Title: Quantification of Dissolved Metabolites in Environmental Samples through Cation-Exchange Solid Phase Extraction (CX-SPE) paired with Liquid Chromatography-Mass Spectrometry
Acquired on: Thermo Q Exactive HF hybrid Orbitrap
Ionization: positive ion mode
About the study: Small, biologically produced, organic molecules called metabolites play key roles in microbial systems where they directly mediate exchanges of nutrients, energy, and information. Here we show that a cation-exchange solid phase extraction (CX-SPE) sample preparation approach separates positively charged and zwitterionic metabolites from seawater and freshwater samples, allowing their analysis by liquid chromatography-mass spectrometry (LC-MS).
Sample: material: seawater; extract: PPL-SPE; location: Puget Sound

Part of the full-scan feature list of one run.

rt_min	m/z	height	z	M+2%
2.25	342.155	1.3e5	-	-
2.25	163.087	1.3e5	-	-
2.25	368.170	1.3e5	-	-
2.25	325.139	1.3e5	-	-
2.25	251.139	1.3e5	-	-
2.25	400.197	1.2e5	-	-
2.25	358.187	1.2e5	-	-
2.25	224.092	1.2e5	-	-
2.25	207.113	1.2e5	-	-
2.25	268.118	1.2e5	-	-
2.25	264.123	1.2e5	-	-
2.25	209.128	1.2e5	-	-
2.25	182.118	1.2e5	-	-
2.25	318.155	1.1e5	-	-
2.25	283.129	1.1e5	-	-
2.25	158.118	1.1e5	-	-
2.25	386.181	1.1e5	-	-
2.25	202.108	1.1e5	-	-
2.25	215.139	1.1e5	-	-
2.25	195.102	1.1e5	-	-
2.25	263.139	1.1e5	-	-
2.25	177.091	1.1e5	-	-
2.25	139.087	1.1e5	-	-
2.25	324.144	1.1e5	-	-
2.25	296.149	1.1e5	-	-
2.25	266.139	1.1e5	-	-
2.25	354.155	1.1e5	-	-
2.25	323.124	1.1e5	-	-
2.25	294.134	1.1e5	-	-
2.25	178.086	1.1e5	-	-
2.25	384.201	1.1e5	-	-
2.25	244.118	1.1e5	-	-
2.25	328.139	1.1e5	-	-
2.25	300.144	1.1e5	-	-
2.25	299.160	1.0e5	-	-
2.25	173.129	1.0e5	-	-
2.25	185.129	1.0e5	-	-
2.25	221.128	1.0e5	-	-
2.25	306.191	1.0e5	-	-
2.25	352.176	9.9e4	-	-
2.25	167.070	9.9e4	-	-
2.25	339.155	9.8e4	-	-
2.25	269.150	9.8e4	-	-
2.25	205.097	9.7e4	-	-
2.25	256.154	9.6e4	-	-
2.25	304.187	9.6e4	-	-
2.25	292.139	9.6e4	-	-
2.25	386.217	9.5e4	-	-
2.25	396.165	9.4e4	-	-
2.25	258.134	9.4e4	-	-
2.25	86.097	9.3e4	-	-
2.25	285.144	9.2e4	-	-
2.25	220.097	9.1e4	-	-
2.25	374.182	9.0e4	-	-
2.25	286.128	8.9e4	-	-
2.25	316.139	8.9e4	-	-
2.25	293.113	8.8e4	-	-
2.25	254.139	8.7e4	-	-
2.25	426.212	8.6e4	-	-
2.25	242.103	8.6e4	-	-
2.25	275.139	8.6e4	-	-
2.25	360.166	8.4e4	-	-
2.25	309.133	8.4e4	-	-
2.25	286.165	8.3e4	-	-
2.25	280.155	8.0e4	-	-
2.25	313.140	8.0e4	-	-
2.25	358.150	7.8e4	-	-
2.25	370.150	7.7e4	-	-
2.25	226.144	7.7e4	-	-
2.25	308.149	7.7e4	-	-
2.25	179.082	7.6e4	-	-
2.25	308.160	7.6e4	-	-
2.25	337.164	7.3e4	-	-
2.25	148.087	7.3e4	-	-
2.25	98.060	7.1e4	-	-
2.25	153.066	7.0e4	-	-
2.25	338.170	6.8e4	-	-
2.25	230.102	6.8e4	-	-
2.25	141.102	6.6e4	-	-
2.25	338.160	6.5e4	-	-
2.25	346.150	6.3e4	-	-
2.25	239.128	6.1e4	-	-
2.27	142.086	2.0e5	-	-
2.27	187.108	2.0e5	-	-
2.27	211.108	2.0e5	-	-
2.27	234.134	2.0e5	-	-
2.27	189.123	2.0e5	-	-
2.27	222.113	1.9e5	-	-
2.27	81.070	1.9e5	-	-
2.27	265.118	1.8e5	-	-
2.27	111.044	1.8e5	-	-
2.27	275.160	1.8e5	-	-
2.27	95.050	1.7e5	-	-
2.27	167.081	1.7e5	-	-
2.27	216.123	1.7e5	-	-
2.27	295.129	1.6e5	-	-
2.27	142.123	1.6e5	-	-
2.27	260.160	1.6e5	-	-
2.27	154.086	1.6e5	-	-
2.27	169.097	1.6e5	-	-
2.27	240.123	1.5e5	-	-
2.27	297.144	1.5e5	-	-
2.27	262.165	1.5e5	-	-
2.27	209.092	1.5e5	-	-
2.27	144.102	1.4e5	-	-
2.27	344.171	1.3e5	-	-
2.27	330.155	1.3e5	-	-
2.27	207.123	1.3e5	-	-
2.27	311.160	1.3e5	-	-
2.27	286.176	1.3e5	-	-
2.27	321.145	1.3e5	-	-
2.27	255.134	1.2e5	-	-
2.27	197.092	1.2e5	-	-
2.27	412.196	1.2e5	-	-
2.27	277.118	1.2e5	-	-
2.27	195.076	1.2e5	-	-
2.27	231.134	1.2e5	-	-
2.27	251.103	1.2e5	-	-
2.27	282.134	1.2e5	-	-
2.27	326.160	1.2e5	-	-
2.27	290.171	1.1e5	-	-
2.27	241.118	1.1e5	-	-
2.27	284.149	1.1e5	-	-
2.27	384.165	1.1e5	-	-
2.27	372.202	1.1e5	-	-
2.27	380.172	1.1e5	-	-
2.27	220.118	1.1e5	-	-
2.27	250.107	1.1e5	-	-
2.27	256.118	1.1e5	-	-
2.27	304.139	1.0e5	-	-
2.27	335.124	1.0e5	-	-
2.27	305.150	1.0e5	-	-
2.27	382.186	1.0e5	-	-
2.27	298.128	1.0e5	-	-
2.27	327.155	1.0e5	-	-
2.27	414.212	1.0e5	-	-
2.27	274.128	1.0e5	-	-
2.27	250.144	1.0e5	-	-
2.27	278.139	9.8e4	-	-
2.27	170.081	9.7e4	-	-
2.27	323.160	9.6e4	-	-
2.27	191.081	9.4e4	-	-
2.27	218.103	9.3e4	-	-
2.27	311.149	9.3e4	-	-
2.27	133.101	9.1e4	-	-
2.27	280.118	9.1e4	-	-
2.27	334.150	9.0e4	-	-
2.27	337.139	9.0e4	-	-
2.27	234.112	8.9e4	-	-
2.27	310.129	8.9e4	-	-
2.27	239.090	8.7e4	-	-
2.27	394.187	8.7e4	-	-
2.27	351.155	8.5e4	-	-
2.27	289.118	8.4e4	-	-
2.27	414.176	8.4e4	-	-
2.27	317.171	8.4e4	-	-
2.27	410.180	8.3e4	-	-
2.27	294.145	8.3e4	-	-
2.27	160.097	8.1e4	-	-
2.27	200.092	8.0e4	-	-
2.27	161.071	7.9e4	-	-
2.27	268.155	7.9e4	-	-
2.27	348.165	7.8e4	-	-
2.27	219.113	7.8e4	-	-
2.27	442.208	7.7e4	-	-
2.27	149.071	7.7e4	-	-
2.27	335.160	7.7e4	-	-
2.27	254.102	7.6e4	-	-
2.27	263.103	7.4e4	-	-
2.27	329.171	7.4e4	-	-
2.27	428.192	7.1e4	-	-
2.27	289.176	7.0e4	-	-
2.27	315.156	6.8e4	-	-
2.27	300.192	6.7e4	-	-
2.27	428.228	6.6e4	-	-
2.27	247.144	6.4e4	-	-
2.27	336.146	6.3e4	-	-
2.27	360.202	6.3e4	-	-
2.27	96.081	6.3e4	-	-
2.27	266.102	6.2e4	-	-
2.29	164.093	1.1e5	-	-
2.29	397.197	6.1e4	-	-
2.30	422.184	1.1e5	-	-
2.33	225.207	1.8e5	-	-
2.33	505.222	8.4e4	-	-
2.33	297.181	6.4e4	-	-
2.33	272.186	4.7e4	-	-
2.33	126.077	4.1e4	-	-
2.33	123.040	3.1e4	-	-
2.33	615.261	2.8e4	-	-
2.33	224.164	2.8e4	-	-
2.35	89.108	4.3e4	-	-
2.35	382.200	3.8e4	-	-
2.35	145.097	3.5e4	-	-
2.35	391.189	2.9e4	-	-
2.37	127.073	1.2e5	-	-
2.37	105.074	4.1e4	-	-
2.37	524.216	2.8e4	-	-
2.38	168.113	3.8e4	-	-
2.38	149.060	2.9e4	-	-
2.38	226.211	2.7e4	-	-
2.38	252.048	2.7e4	-	-
2.38	91.095	2.6e4	-	-
2.40	176.092	3.2e4	-	-
2.40	127.050	2.0e4	-	-
2.41	656.253	6.4e4	-	-
2.41	161.071	2.5e4	-	-
2.41	158.096	2.4e4	-	-
2.43	578.274	3.7e4	-	-
2.43	147.080	2.7e4	-	-
2.43	201.123	2.5e4	-	-
2.45	251.054	2.8e4	-	-
2.45	61.048	2.3e4	-	-
2.46	140.034	4.1e4	-	-
2.46	168.065	3.1e4	-	-
2.48	231.084	3.6e4	-	-
2.48	141.066	2.8e4	-	-
2.48	175.097	2.8e4	-	-
2.48	213.160	2.7e4	-	-
2.48	131.162	2.6e4	-	-
2.48	613.245	2.2e4	-	-
2.48	121.029	2.1e4	-	-
2.48	460.239	2.0e4	-	-
2.49	145.076	2.5e4	-	-
2.51	226.128	1.1e5	-	-
2.51	139.098	2.7e4	-	-
2.51	191.092	2.4e4	-	-
2.51	259.165	2.2e4	-	-
2.53	254.160	1.7e5	-	-
2.53	112.062	3.2e4	-	-
2.53	87.045	2.9e4	-	-
2.53	256.176	2.2e4	-	-
2.53	298.176	2.1e4	-	-
2.53	239.102	2.0e4	-	-
2.54	96.045	1.5e5	-	-
2.54	297.049	2.9e4	-	-
2.54	210.106	2.8e4	-	-
2.54	185.128	2.2e4	-	-
2.54	267.155	2.0e4	-	-
2.54	179.118	1.9e4	-	-
2.56	282.030	8.2e4	-	-
2.56	91.051	7.9e4	-	-
2.56	407.050	3.2e4	-	-
2.56	216.095	2.9e4	-	-
2.56	102.055	2.4e4	-	-
2.56	227.183	2.2e4	-	-
2.57	148.112	2.1e4	-	-
2.57	141.113	2.1e4	-	-
2.59	447.160	3.4e4	-	-
2.59	192.138	2.2e4	-	-
2.59	221.129	2.1e4	-	-
2.59	177.113	1.9e4	-	-
2.59	540.535	1.8e4	-	-
2.60	420.120	9.7e4	-	-
2.60	89.071	6.0e4	-	-
2.60	391.189	2.5e4	-	-
2.60	194.129	2.1e4	-	-
2.62	138.969	3.8e4	-	-
2.62	276.108	2.7e4	-	-
2.62	220.118	2.1e4	-	-
2.62	201.123	2.0e4	-	-
2.65	180.113	2.1e4	-	-
2.65	242.102	1.9e4	-	-
2.68	294.952	4.9e4	-	-
2.68	79.042	3.8e4	-	-
2.68	245.078	2.2e4	-	-
2.68	416.214	2.0e4	-	-
2.68	61.061	1.9e4	-	-
2.70	156.077	3.8e4	-	-
2.70	339.264	2.3e4	-	-
2.70	256.264	2.0e4	-	-
2.70	540.535	1.9e4	-	-
2.71	137.082	6.7e4	-	-
2.71	164.107	3.5e4	-	-
2.71	119.086	2.0e4	-	-
2.71	422.202	1.9e4	-	-
2.73	398.125	2.9e4	-	-
2.73	229.199	2.4e4	-	-
2.73	108.056	1.9e4	-	-
2.74	253.191	5.1e4	-	-
2.74	202.180	3.3e4	-	-
2.74	512.504	2.5e4	-	-
2.74	244.133	2.0e4	-	-
2.76	146.060	9.0e4	-	-
2.77	326.160	2.1e4	-	-
2.79	339.920	3.0e4	-	-
2.79	666.001	2.9e4	-	-
2.79	140.107	2.2e4	-	-
2.81	678.996	2.0e5	-	-
2.81	442.869	1.4e5	-	-
2.81	398.994	9.8e4	-	-
2.81	412.993	9.1e4	-	-
2.81	357.967	8.1e4	-	-
2.81	123.055	6.8e4	-	-
2.81	620.943	6.5e4	-	-
2.81	221.897	4.2e4	-	-
2.81	432.017	3.9e4	-	-
2.81	459.895	3.8e4	-	-
2.81	475.910	3.5e4	-	-
2.81	555.923	3.3e4	-	-
2.81	121.029	2.4e4	-	-
2.81	289.176	2.3e4	-	-
2.82	339.874	1.8e5	-	-
2.82	343.870	1.1e5	-	-
2.82	181.033	1.0e5	-	-
2.82	192.888	4.6e4	-	-
2.82	154.947	3.2e4	-	-
2.82	145.979	3.2e4	-	-
2.82	186.149	3.1e4	-	-
2.82	148.112	2.5e4	-	-
2.84	254.938	2.0e5	-	-
2.84	267.968	1.9e5	-	-
2.84	269.966	1.6e5	-	-
2.84	326.844	1.4e5	-	-
2.84	444.867	1.3e5	-	-
2.84	103.956	1.2e5	-	-
2.84	149.014	1.1e5	-	-
2.84	189.019	9.1e4	-	-
2.84	466.990	7.9e4	-	-
2.84	152.948	7.3e4	-	-
2.84	315.043	6.6e4	-	-
2.84	277.952	5.6e4	-	-
2.84	237.946	5.1e4	-	-
2.84	239.944	4.8e4	-	-
2.84	191.018	4.7e4	-	-
2.84	105.954	4.6e4	-	-
2.84	271.964	4.2e4	-	-
2.84	386.976	4.0e4	-	-
2.84	219.899	3.9e4	-	-
2.84	458.883	3.8e4	-	-
2.84	194.886	3.7e4	-	-
2.84	358.898	3.3e4	-	-
2.84	591.853	3.3e4	-	-
2.85	372.961	1.5e5	-	-
2.85	517.948	1.4e5	-	-
2.85	399.972	1.3e5	-	-
2.85	519.947	1.1e5	-	-
2.85	464.993	9.4e4	-	-
2.85	680.995	8.3e4	-	-
2.85	416.020	8.2e4	-	-
2.85	384.978	8.2e4	-	-
2.85	279.950	7.6e4	-	-
2.85	544.959	6.1e4	-	-
2.85	504.918	5.9e4	-	-
2.85	151.012	5.1e4	-	-
2.85	546.957	5.1e4	-	-
2.85	443.032	4.9e4	-	-
2.85	456.884	4.8e4	-	-
2.85	400.992	4.2e4	-	-
2.85	121.966	4.1e4	-	-
2.85	418.018	4.0e4	-	-
2.85	473.911	3.8e4	-	-
2.85	359.966	3.8e4	-	-
2.85	368.883	2.9e4	-	-
2.85	150.128	2.8e4	-	-
2.85	106.065	2.7e4	-	-
2.85	212.164	2.6e4	-	-
2.85	486.906	2.6e4	-	-
2.85	446.865	2.5e4	-	-
2.85	226.122	2.2e4	-	-
2.85	427.025	2.2e4	-	-
2.85	132.056	2.0e4	-	-
2.85	115.050	1.9e4	-	-
2.87	67.042	6.3e4	-	-
2.87	178.159	6.2e4	-	-
2.87	112.062	4.9e4	-	-
2.87	180.159	2.7e4	-	-
2.87	114.055	2.6e4	-	-
2.87	244.133	2.5e4	-	-
2.87	445.030	2.4e4	-	-
2.87	115.123	2.3e4	-	-
2.87	117.102	2.3e4	-	-
2.87	663.453	2.2e4	-	-
2.87	318.155	2.1e4	-	-
2.88	120.056	3.4e4	-	-
2.88	233.150	2.6e4	-	-
2.88	213.160	2.4e4	-	-
2.88	85.040	2.1e4	-	-
2.90	429.279	4.3e4	-	-
2.90	622.941	2.6e4	-	-
2.90	398.125	2.5e4	-	-
2.91	722.509	3.7e4	-	-
2.91	243.149	2.8e4	-	-
2.91	252.049	2.5e4	-	-
2.91	141.102	2.0e4	-	-
2.93	460.270	4.8e4	-	-
2.93	202.216	2.9e4	-	-
2.93	180.113	2.6e4	-	-
2.95	126.055	5.8e4	-	-
2.95	210.185	2.0e4	-	-
2.96	116.107	1.2e5	-	-
2.96	161.096	2.8e4	-	-
2.96	240.123	2.7e4	-	-
2.96	151.032	2.5e4	-	-
2.96	312.144	2.4e4	-	-
2.98	68.050	2.8e4	-	-
2.98	410.183	2.6e4	-	-
2.98	195.076	2.2e4	-	-
2.98	130.061	2.1e4	-	-
2.99	179.118	2.3e4	-	-
